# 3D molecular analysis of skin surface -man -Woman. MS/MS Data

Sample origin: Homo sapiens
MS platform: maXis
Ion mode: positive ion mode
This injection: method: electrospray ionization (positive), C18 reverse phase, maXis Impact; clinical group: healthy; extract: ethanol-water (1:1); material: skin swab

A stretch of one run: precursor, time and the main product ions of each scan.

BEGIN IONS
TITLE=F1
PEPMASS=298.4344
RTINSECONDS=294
280.2639 100
257.2556 37
252.1304 36
260.1295 30
281.1839 30
237.7265 24
131.0891 24
151.0046 23
124.1198 22
168.0038 21
221.0312 21
250.2493 20
219.2068 20
282.1222 19
253.2723 19
275.2597 19
281.2595 19
251.2529 18
109.0563 18
137.0955 18
238.2146 18
256.2672 17
END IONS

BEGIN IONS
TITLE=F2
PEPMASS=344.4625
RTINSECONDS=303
324.1688 100
325.1224 100
130.0751 92
162.0206 92
171.1338 92
105.0320 90
171.1026 81
303.1131 80
227.2003 76
263.1228 75
307.1938 75
118.9760 71
253.2155 71
327.2175 71
271.1095 69
241.2308 66
172.1061 64
120.0331 63
285.8612 61
314.8929 61
341.6517 61
237.1503 54
END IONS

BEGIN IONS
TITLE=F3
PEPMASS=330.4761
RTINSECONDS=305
294.2768 100
147.0770 28
312.2833 27
151.1068 19
239.1647 18
262.2650 18
208.1308 17
296.2929 16
123.1177 16
295.2805 15
111.0855 15
233.1898 15
264.2686 15
314.1801 15
123.0383 15
292.2624 15
211.2036 14
110.0624 14
208.9398 14
273.8752 14
97.1003 14
295.2218 14
END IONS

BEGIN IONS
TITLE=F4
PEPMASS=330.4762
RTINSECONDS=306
294.2802 100
292.2618 40
293.1878 29
295.2915 28
264.2729 26
323.1666 26
293.2116 24
289.9024 23
130.0593 23
289.0831 22
133.1063 22
249.1507 22
232.2124 21
267.2282 21
225.0789 21
312.3454 21
295.2729 20
277.2178 19
223.0922 19
129.0650 18
209.0462 18
295.2782 18
END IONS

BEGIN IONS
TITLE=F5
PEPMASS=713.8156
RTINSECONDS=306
171.1365 100
293.2116 32
351.2066 28
349.1736 27
711.3885 25
285.0246 22
411.6535 22
172.1362 22
711.5008 22
339.1702 22
143.0700 21
305.2545 21
478.2761 21
314.0427 21
329.1930 20
287.1435 20
177.1122 18
175.0317 17
348.6830 17
155.0676 17
347.2354 17
304.2853 17
END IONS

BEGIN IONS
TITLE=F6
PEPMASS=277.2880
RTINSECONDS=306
209.1239 100
173.0629 98
203.1789 98
275.1599 98
218.0832 88
275.2729 88
229.1179 78
97.1003 76
144.9851 72
257.2606 71
231.0526 69
161.1279 67
210.0947 60
221.1887 60
240.1998 60
275.1214 60
227.2514 59
149.1109 57
211.2037 45
256.2707 33
258.2110 24
180.0851 22
END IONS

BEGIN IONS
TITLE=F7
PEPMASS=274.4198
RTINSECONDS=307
256.2620 100
226.2507 60
161.9597 38
98.1106 38
256.3014 34
206.9826 33
212.2359 33
254.2390 32
108.0881 31
171.1207 31
150.9631 30
238.2576 30
257.2554 30
197.1573 29
199.1403 28
265.9186 28
229.1478 28
272.2966 28
207.1401 26
211.9878 25
184.0746 23
221.2265 23
END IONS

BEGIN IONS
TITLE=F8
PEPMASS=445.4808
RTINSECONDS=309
171.1366 100
442.7532 58
442.2197 49
443.2556 36
413.2326 35
434.7906 33
177.1091 32
443.7190 32
242.9734 32
295.2281 32
241.1346 31
443.1868 31
423.1721 30
197.2241 29
203.1331 29
360.1897 29
231.0944 28
382.7288 28
388.0964 28
208.1118 27
327.2181 27
109.0645 26
END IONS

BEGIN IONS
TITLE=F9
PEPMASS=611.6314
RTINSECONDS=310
609.3592 100
235.0650 91
609.3191 87
163.1063 85
376.2599 81
171.1389 76
388.2729 76
367.2483 75
411.1970 75
342.0636 73
461.6945 73
471.2175 73
317.2912 72
538.6312 72
107.0851 70
397.2320 69
227.1249 67
577.3226 67
575.4205 66
587.1883 66
125.0915 64
345.1766 64
END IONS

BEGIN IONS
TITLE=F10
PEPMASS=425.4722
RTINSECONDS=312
423.2330 100
171.1357 33
423.7339 31
358.1428 27
263.1939 22
333.0636 20
326.0489 19
409.2107 18
279.1393 18
423.3146 18
119.0846 18
139.0456 18
393.1463 17
305.1745 17
223.1249 16
241.1135 16
257.1283 16
158.9932 15
389.2703 15
225.1088 15
405.1714 15
363.1837 14
END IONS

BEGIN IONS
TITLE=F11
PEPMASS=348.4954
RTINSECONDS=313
330.2998 100
251.1208 74
123.8519 71
205.1977 71
249.0981 71
291.1880 71
329.2545 67
237.1413 64
312.1978 64
181.0798 63
193.1273 63
227.0566 61
331.2940 58
226.2538 56
237.9632 51
247.0854 51
139.0715 49
223.0923 49
137.0585 47
330.6823 47
101.0253 46
147.0795 46
END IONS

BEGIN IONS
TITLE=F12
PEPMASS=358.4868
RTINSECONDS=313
127.0768 100
249.2168 98
153.8891 91
221.2269 82
340.2974 79
107.0873 77
299.2185 77
322.2374 73
244.0981 71
145.0930 70
127.1105 68
163.0303 68
295.1878 68
355.2081 64
135.0879 62
351.1584 62
264.9595 57
293.1709 57
294.2689 55
305.2198 54
296.1903 50
302.1788 50
END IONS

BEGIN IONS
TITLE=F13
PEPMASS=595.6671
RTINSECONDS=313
593.3298 100
293.1402 47
349.1700 43
138.0994 38
221.1322 38
336.6502 38
459.2605 38
591.2367 38
168.9752 37
171.1158 36
283.1697 36
419.2458 36
440.2606 34
593.3848 33
242.9213 32
417.1991 32
454.7440 32
95.0816 32
184.0803 32
189.1276 30
277.2212 30
355.2119 30
END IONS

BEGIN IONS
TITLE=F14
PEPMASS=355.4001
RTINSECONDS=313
238.0829 100
127.8698 93
347.7512 84
317.1357 82
335.2170 75
167.0332 72
353.3093 70
291.1710 65
239.1587 61
311.2985 60
340.2816 60
235.2027 58
135.0787 56
272.8785 56
353.2140 56
263.1714 54
95.8885 53
277.2113 53
293.1845 32
353.7321 30
307.3231 19
END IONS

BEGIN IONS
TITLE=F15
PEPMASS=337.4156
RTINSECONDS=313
228.1492 100
108.0304 80
273.1843 80
295.1947 64
229.1391 61
189.0100 59
270.0199 57
259.0495 56
179.1065 54
279.1428 54
276.2547 53
335.1808 53
277.1550 51
335.2178 51
109.0960 50
319.2298 49
259.2065 44
305.2198 44
324.8465 44
159.1216 43
151.0049 39
323.8324 29
END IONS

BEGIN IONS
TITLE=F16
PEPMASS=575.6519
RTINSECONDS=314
227.1246 100
387.2368 98
415.2318 81
557.3304 77
369.2217 52
400.2413 44
399.2292 43
245.1352 22
558.3362 22
561.3658 19
107.0844 18
461.2423 18
567.5113 18
349.3264 18
99.0452 18
257.1253 17
337.1032 17
267.1568 16
390.3741 16
187.0973 16
227.0536 16
246.1385 16
END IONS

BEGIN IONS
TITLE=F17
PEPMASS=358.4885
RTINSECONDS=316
325.2519 100
277.1749 76
356.1876 72
340.2878 71
217.1851 69
319.1054 65
293.1160 61
197.1101 60
242.1064 60
231.0557 59
295.1468 59
241.2165 56
107.0853 55
231.0829 55
299.2494 52
310.1516 51
262.2330 49
267.1372 49
274.1158 49
299.2149 44
109.0960 43
124.0313 40
END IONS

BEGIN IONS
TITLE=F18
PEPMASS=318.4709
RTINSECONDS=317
282.2740 100
300.2810 87
110.1310 72
298.3204 65
282.1659 61
291.0519 59
285.1585 55
258.1437 54
316.3422 54
259.1646 53
222.2281 51
275.2532 51
125.9063 49
311.0525 49
245.2339 47
280.2239 47
265.2559 46
277.1713 44
131.0801 39
203.8799 39
316.2042 39
217.1438 38
END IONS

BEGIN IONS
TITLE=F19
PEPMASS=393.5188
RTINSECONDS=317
391.2083 100
391.2446 70
293.0511 63
167.0330 54
335.3071 54
353.3800 53
131.0436 51
270.0425 51
149.9552 49
183.0987 49
391.3504 49
119.0867 46
269.2714 45
312.1588 45
207.1145 44
263.1195 44
281.0673 44
268.2536 43
312.1835 42
110.0727 40
213.0670 40
235.0987 40
END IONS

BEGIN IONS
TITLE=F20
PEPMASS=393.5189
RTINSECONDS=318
386.1313 100
272.1227 87
301.1831 82
146.0411 77
165.0255 77
295.2285 73
362.3535 72
313.2284 68
97.9374 65
137.0560 65
374.2095 63
368.1794 62
229.1569 61
175.1105 59
351.1169 58
356.2960 58
110.0665 56
263.2357 56
277.1347 54
341.2582 54
384.2178 54
391.2349 54
END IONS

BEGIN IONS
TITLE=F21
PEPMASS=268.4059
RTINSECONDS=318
223.0475 100
257.9104 90
125.0615 88
197.0707 86
211.0561 85
240.1472 85
214.1080 81
208.1408 79
239.1246 79
243.1692 79
151.1098 78
230.0886 76
251.1521 76
211.0965 74
94.0541 72
104.9973 72
93.0418 69
131.0003 69
205.0264 67
247.2258 67
77.9641 66
224.1275 60
END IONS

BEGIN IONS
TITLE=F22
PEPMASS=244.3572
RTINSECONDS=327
109.1017 100
228.2040 94
226.2001 82
226.2159 82
185.0431 80
130.9986 78
190.1639 78
229.2060 76
119.0047 74
183.1775 74
227.1982 70
227.2252 68
242.2774 64
225.1812 62
201.1200 60
123.1226 36
164.9801 10
END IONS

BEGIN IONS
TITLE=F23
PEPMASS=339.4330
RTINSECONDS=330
337.2327 100
260.0215 75
337.1114 72
319.6574 71
252.2643 67
317.1791 65
337.2635 65
306.2818 63
221.0293 61
287.2736 61
260.2686 60
328.1696 60
294.8058 57
131.0009 55
219.1253 55
170.1078 53
136.0451 51
337.1417 51
169.0843 49
307.1530 49
219.1754 48
323.2213 47
END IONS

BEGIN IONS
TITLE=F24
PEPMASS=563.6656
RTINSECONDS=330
561.3332 100
248.0159 55
387.2254 55
506.7614 55
498.2776 52
109.1025 51
235.1392 51
253.1911 51
381.6961 51
209.0785 50
378.2403 50
519.4765 50
530.9628 49
375.2510 47
447.2800 46
561.9944 46
367.1850 45
372.2505 45
489.6717 45
559.9820 45
211.1337 45
440.7838 45
END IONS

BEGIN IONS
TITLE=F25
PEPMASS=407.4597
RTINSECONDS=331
405.2269 100
135.0790 43
257.0334 41
169.1231 40
217.1182 40
405.1767 38
209.0440 37
245.0728 37
250.1481 36
338.1277 36
104.9447 35
322.3061 35
156.1090 34
237.1083 34
349.1673 34
397.1821 34
307.9661 32
189.0433 31
285.8521 31
110.0690 31
235.1697 30
238.0621 30
END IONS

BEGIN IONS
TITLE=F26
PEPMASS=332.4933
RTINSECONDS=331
314.3058 100
296.2929 72
232.1889 27
207.0722 25
164.9877 24
278.2964 24
217.0273 23
259.1078 23
313.1204 22
248.2854 21
290.1608 21
89.9966 20
209.0469 20
195.1071 19
317.1932 19
230.9535 18
259.0053 18
251.1971 18
270.2773 18
299.1911 18
325.0518 17
330.2927 17
END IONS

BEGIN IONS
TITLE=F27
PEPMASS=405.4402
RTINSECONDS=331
315.2012 100
395.6568 89
326.3230 87
342.1459 85
229.1096 80
286.1145 80
353.2354 78
403.2085 78
110.1086 76
299.2501 71
359.1198 71
369.0020 69
329.1795 67
127.0749 65
204.1421 65
241.1111 65
281.3185 62
283.0667 56
373.1839 56
332.6689 53
403.2383 53
265.1805 47
END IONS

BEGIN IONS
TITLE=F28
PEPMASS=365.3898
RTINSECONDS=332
249.0196 100
249.0698 93
135.0790 88
285.2435 88
305.2484 86
204.0739 84
165.0849 82
195.1182 80
275.9479 80
285.7007 80
363.1779 80
356.7069 79
291.1921 75
249.1036 73
250.1072 71
335.1923 70
225.1095 68
275.1948 68
347.2179 68
175.0059 64
271.7890 64
301.0945 64
END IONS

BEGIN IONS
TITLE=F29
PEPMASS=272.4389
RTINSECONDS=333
266.2669 100
259.1525 75
139.1351 69
251.9039 69
253.1842 68
167.1261 66
217.1972 66
123.1136 62
270.3151 62
196.0699 54
100.9755 51
140.1391 49
165.1232 48
253.9000 38
253.1600 31
128.0659 28
259.0725 8
END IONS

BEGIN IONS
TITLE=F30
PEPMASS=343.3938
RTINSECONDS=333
197.2446 100
325.1960 99
135.0812 82
125.0953 79
174.1225 74
209.1158 71
293.2055 69
313.2189 69
335.1557 68
231.9341 66
197.1105 63
240.2220 63
109.1003 62
166.0834 62
264.1930 60
308.0392 60
327.2421 59
151.1128 57
287.1958 57
341.2630 57
341.6638 56
269.2657 54
END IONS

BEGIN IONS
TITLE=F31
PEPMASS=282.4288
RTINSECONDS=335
105.0362 100
252.2605 89
265.2642 87
253.2729 85
121.0973 83
267.0528 81
95.0855 74
245.1938 74
252.1183 74
220.0153 70
131.0006 68
254.1825 68
165.9934 66
128.9883 64
264.2702 64
273.0661 62
133.0697 55
245.7393 47
280.2044 43
252.3016 38
253.0987 34
194.0022 30
END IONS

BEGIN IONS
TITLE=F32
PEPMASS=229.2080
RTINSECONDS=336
151.0359 100
196.1195 70
143.9471 63
109.1000 62
135.1132 62
217.0471 62
223.1219 62
183.9479 60
100.9572 58
166.0957 58
186.9594 56
184.1179 53
151.0708 51
209.0404 49
128.9469 48
152.0408 46
188.9661 45
163.8366 44
227.1194 39
125.0949 35
146.9611 35
167.1385 30
END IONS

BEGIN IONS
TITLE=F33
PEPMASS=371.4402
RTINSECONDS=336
255.2292 100
164.0276 22
290.1294 22
165.0741 20
153.0533 20
144.0641 19
304.3060 19
171.1026 18
249.7415 17
127.1104 17
80.9222 16
288.1433 16
353.3278 16
369.7083 16
305.1709 16
339.2141 15
236.1341 14
97.1022 14
143.1056 14
266.3246 14
268.2569 14
369.1958 14
END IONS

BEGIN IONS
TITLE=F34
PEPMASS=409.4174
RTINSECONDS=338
407.2400 100
225.2405 44
205.1237 42
405.0598 36
241.0736 35
343.1656 34
387.7173 34
407.2090 34
372.1807 34
393.2968 33
245.2375 32
301.1837 31
352.2109 31
338.3466 30
389.1133 30
121.1017 29
299.1808 29
288.1708 28
123.1025 28
167.0642 28
270.2032 28
251.1273 27
END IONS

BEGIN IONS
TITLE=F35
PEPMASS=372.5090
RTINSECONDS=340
333.1590 100
255.2319 98
365.1897 74
284.1490 69
202.1569 64
313.2472 64
295.0450 63
292.2695 61
315.1553 61
321.1782 61
107.0835 59
317.1365 57
343.2546 56
195.1433 51
331.1609 49
209.0497 46
268.1047 46
335.2162 45
352.1891 45
335.2542 44
311.1588 43
227.0901 41
END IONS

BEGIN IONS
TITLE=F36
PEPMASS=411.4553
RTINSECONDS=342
404.2459 100
409.2562 90
207.1467 87
371.2223 85
199.1668 84
154.0746 82
349.7103 81
147.1088 79
367.2574 79
313.8286 76
385.2340 74
233.0629 71
281.1517 71
338.1935 71
274.1297 66
374.1955 66
263.2076 65
376.3155 63
213.1400 61
307.2506 61
307.1111 60
295.2052 58
END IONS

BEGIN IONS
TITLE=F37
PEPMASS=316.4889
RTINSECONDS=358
298.3106 100
189.1167 27
200.1105 24
299.3096 22
255.2462 19
211.2125 19
198.8038 19
296.2932 18
137.1331 18
106.0504 17
163.1091 16
277.1882 16
296.1562 16
261.1418 16
111.0772 16
297.3308 16
253.1398 15
229.0639 15
278.0535 15
223.2737 14
314.2757 14
263.2748 14
END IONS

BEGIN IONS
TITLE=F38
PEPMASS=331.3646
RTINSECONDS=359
311.1686 100
118.9414 95
111.1275 91
223.0181 91
233.8954 89
233.0684 85
244.0081 85
270.0330 80
321.7911 80
255.2399 76
290.1585 75
187.9938 73
289.9975 73
269.1872 71
291.1919 71
109.1002 65
329.0777 65
207.1749 64
268.7202 58
295.2494 58
313.1972 58
329.2185 58
END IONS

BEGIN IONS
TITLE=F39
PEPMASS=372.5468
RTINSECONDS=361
336.3199 100
183.1069 74
353.2705 70
126.1007 64
196.1111 62
310.3090 59
195.0204 55
261.1288 55
256.1910 53
330.1250 53
323.2989 52
335.2131 51
283.2834 49
337.3330 49
340.3364 49
233.0743 48
225.1267 44
306.3087 42
296.0771 41
356.2098 38
356.2399 27
286.1170 23
END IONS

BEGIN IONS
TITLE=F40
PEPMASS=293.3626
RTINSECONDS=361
160.1300 100
127.0431 59
255.2365 59
141.1274 58
150.0527 58
274.1617 52
217.1234 48
155.1033 42
255.1570 42
277.9073 41
230.9860 40
231.0556 40
250.2165 40
157.0970 39
208.0893 39
155.0314 37
229.1871 35
248.1529 35
275.2005 33
154.0396 5
END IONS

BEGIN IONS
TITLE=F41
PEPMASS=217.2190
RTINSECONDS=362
84.8840 100
177.0882 87
137.0583 71
107.0831 67
176.8315 62
180.9297 62
198.0748 62
END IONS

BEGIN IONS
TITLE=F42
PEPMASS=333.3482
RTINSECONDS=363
253.2155 100
331.1851 42
91.0528 38
107.0853 37
212.0751 37
281.0943 37
200.8487 32
229.0307 32
271.2212 32
254.2173 31
313.1725 29
331.0912 28
298.8743 27
295.2836 25
322.2374 24
243.0051 9
END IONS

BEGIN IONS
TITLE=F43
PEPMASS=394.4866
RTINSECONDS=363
355.1499 100
147.1157 56
356.1521 54
342.6679 45
161.1330 41
318.2955 38
92.9114 36
177.1599 35
274.2646 35
253.2062 34
295.1742 34
363.1536 34
163.1498 31
353.2420 31
392.2515 31
245.0940 30
264.9822 30
309.2551 30
340.1642 30
117.0674 28
317.1783 27
183.0451 27
END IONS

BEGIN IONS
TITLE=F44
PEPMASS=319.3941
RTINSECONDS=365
301.2134 100
310.7097 83
299.1812 76
219.1135 71
302.7297 71
243.1080 64
185.0999 63
271.1694 63
280.1483 62
275.1981 58
132.8566 55
242.0574 55
303.2146 51
200.9507 49
263.1011 49
279.1501 49
317.2088 49
317.2783 49
149.1381 47
106.0851 45
165.0874 45
191.1062 45
END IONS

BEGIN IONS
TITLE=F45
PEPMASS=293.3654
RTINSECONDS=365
160.1316 100
142.1254 60
161.1409 58
291.1887 55
219.2077 54
291.1194 48
245.0696 45
121.1019 43
119.0893 39
205.1497 39
193.1167 36
216.1137 35
132.0551 34
277.2186 32
250.1858 29
140.1038 28
273.0995 28
291.2736 26
206.8203 20
237.9055 19
175.2191 18
231.2317 14
END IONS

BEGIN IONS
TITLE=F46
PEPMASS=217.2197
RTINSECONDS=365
215.1728 100
174.9932 95
215.1174 82
108.9197 61
90.0268 32
215.2078 23
END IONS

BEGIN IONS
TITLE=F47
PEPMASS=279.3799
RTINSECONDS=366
95.0838 100
147.0870 64
277.1689 60
131.0828 54
259.1238 54
121.0975 53
121.0668 48
127.1107 48
245.2316 48
149.0895 47
276.8410 45
178.9978 41
191.1422 41
263.2302 38
157.9466 37
195.1321 36
265.2160 36
177.1233 35
261.2196 34
259.0597 29
259.2039 26
END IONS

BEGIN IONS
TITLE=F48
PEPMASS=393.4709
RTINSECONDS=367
224.1998 100
99.0434 86
313.1802 81
357.2105 80
278.2896 78
391.2126 77
350.1382 75
377.2385 74
203.1766 70
268.0753 68
291.1717 67
371.1839 67
275.2046 62
375.2508 61
280.1649 59
149.1332 58
292.7935 57
361.2118 57
391.2397 57
336.0634 55
388.3293 54
335.2141 51
END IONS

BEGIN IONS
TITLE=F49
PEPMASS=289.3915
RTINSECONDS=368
271.2260 100
179.1751 35
123.1167 34
215.1949 34
244.1950 28
202.8817 22
109.0972 22
124.1225 22
287.1149 21
169.9546 19
264.0345 19
111.1172 18
271.1857 18
273.2144 16
198.1903 15
280.0416 15
281.0948 14
272.2221 13
138.1301 12
149.0555 12
197.1915 10
131.0714 7
END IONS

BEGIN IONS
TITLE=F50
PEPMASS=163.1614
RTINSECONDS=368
161.1093 100
146.0728 85
105.0315 70
131.0691 65
104.9670 54
END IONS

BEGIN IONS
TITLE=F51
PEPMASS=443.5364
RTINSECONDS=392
441.7674 100
237.7638 52
429.0644 47
208.0694 45
353.1972 44
345.1920 43
113.9645 42
287.1548 41
409.3317 37
301.2526 36
391.2984 35
441.2594 35
169.0994 34
342.9774 34
441.4145 34
308.9857 34
332.1711 34
381.1549 34
440.4152 34
349.1738 33
414.2091 32
440.6992 32
END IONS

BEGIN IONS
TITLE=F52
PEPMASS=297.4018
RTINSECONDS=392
279.2278 100
169.1206 72
233.2233 45
149.1329 42
223.1191 41
156.0465 41
135.1249 39
159.1137 39
153.1396 38
273.1416 36
109.8538 34
99.0788 33
205.2005 33
151.1100 32
243.2068 32
107.0791 31
127.1082 31
257.2529 31
251.2312 30
133.0260 28
219.2165 28
151.1418 27
END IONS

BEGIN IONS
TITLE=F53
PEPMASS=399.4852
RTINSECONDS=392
309.2691 100
297.1808 90
192.1110 81
352.6851 79
377.1758 77
337.2438 75
379.3130 70
397.2398 68
119.0868 64
210.9870 64
305.2477 64
151.0929 62
157.0972 56
263.1134 56
371.2022 56
397.7325 56
320.2189 53
372.3225 53
266.1722 51
169.0036 48
283.2602 48
353.2025 48
END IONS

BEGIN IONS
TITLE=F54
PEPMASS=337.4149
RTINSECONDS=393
335.2167 100
314.7340 93
116.0620 74
248.8775 70
261.1544 70
289.6957 66
231.0975 64
322.2371 64
219.1128 60
293.1366 56
263.1938 54
292.2277 53
333.8919 50
133.9063 49
291.1960 46
303.2240 44
173.1100 43
335.1001 39
335.2932 37
319.2224 36
301.2765 34
309.1569 16
END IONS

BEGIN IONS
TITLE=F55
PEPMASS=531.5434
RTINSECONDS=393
451.3613 100
283.1779 36
177.1148 32
292.0610 25
241.0763 24
529.3095 24
301.2696 22
389.2854 22
452.3669 22
529.6269 22
275.1928 22
336.0697 22
178.1145 21
253.2155 21
497.3613 21
432.9594 21
285.1753 20
191.1798 19
528.2501 19
223.0922 19
207.1689 18
413.2941 18
END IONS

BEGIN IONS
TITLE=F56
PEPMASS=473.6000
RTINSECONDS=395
191.8024 100
223.1341 100
254.2111 85
364.6835 85
401.4158 82
283.2035 81
431.2271 79
425.3222 74
289.1749 73
439.3471 73
470.9336 71
335.1881 66
378.9635 66
380.1885 66
350.1749 65
457.2896 65
415.2103 63
231.1376 61
423.3384 61
471.3179 61
329.2404 60
419.1769 60
END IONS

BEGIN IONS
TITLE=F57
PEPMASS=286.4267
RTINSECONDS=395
284.3291 100
230.0257 37
267.1732 30
142.1221 29
147.1182 29
263.0006 28
116.0621 26
216.0022 24
116.1029 24
270.2523 23
141.1263 22
211.2007 22
188.0157 22
189.1196 21
284.1555 21
269.2490 20
231.2072 19
127.8812 19
211.2300 19
284.9104 16
276.0863 10
229.2236 8
END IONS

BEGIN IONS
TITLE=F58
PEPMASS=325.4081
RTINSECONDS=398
185.0236 100
200.0119 90
224.0503 90
285.2727 90
322.7161 90
177.1228 88
129.0877 87
131.0027 87
195.1344 85
307.2557 85
323.0987 81
319.1053 79
323.1702 77
265.1765 75
281.1982 75
223.0447 71
223.1309 71
283.2668 71
209.1901 69
272.0672 69
279.2224 67
277.1019 63
END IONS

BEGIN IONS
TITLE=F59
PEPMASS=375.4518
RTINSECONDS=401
336.2152 100
99.0786 92
324.1720 89
131.0868 78
373.2458 72
373.3705 72
160.8272 70
355.2861 69
254.0137 66
287.1036 64
332.9832 64
149.0062 63
325.1902 61
373.3436 61
135.1107 55
207.0140 55
358.3494 53
98.0002 52
279.2585 50
373.7590 48
140.8720 45
260.0941 42
END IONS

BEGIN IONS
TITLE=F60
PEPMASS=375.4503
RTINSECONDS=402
329.2365 100
184.0749 81
328.7421 76
147.0336 73
368.2028 70
159.9657 68
334.1505 65
207.2149 60
179.1412 59
286.2384 57
294.1598 54
285.1689 49
373.2516 49
117.0265 46
277.1351 46
312.1803 43
284.1248 37
279.1594 32
194.1573 25
372.2457 21
195.1388 17
END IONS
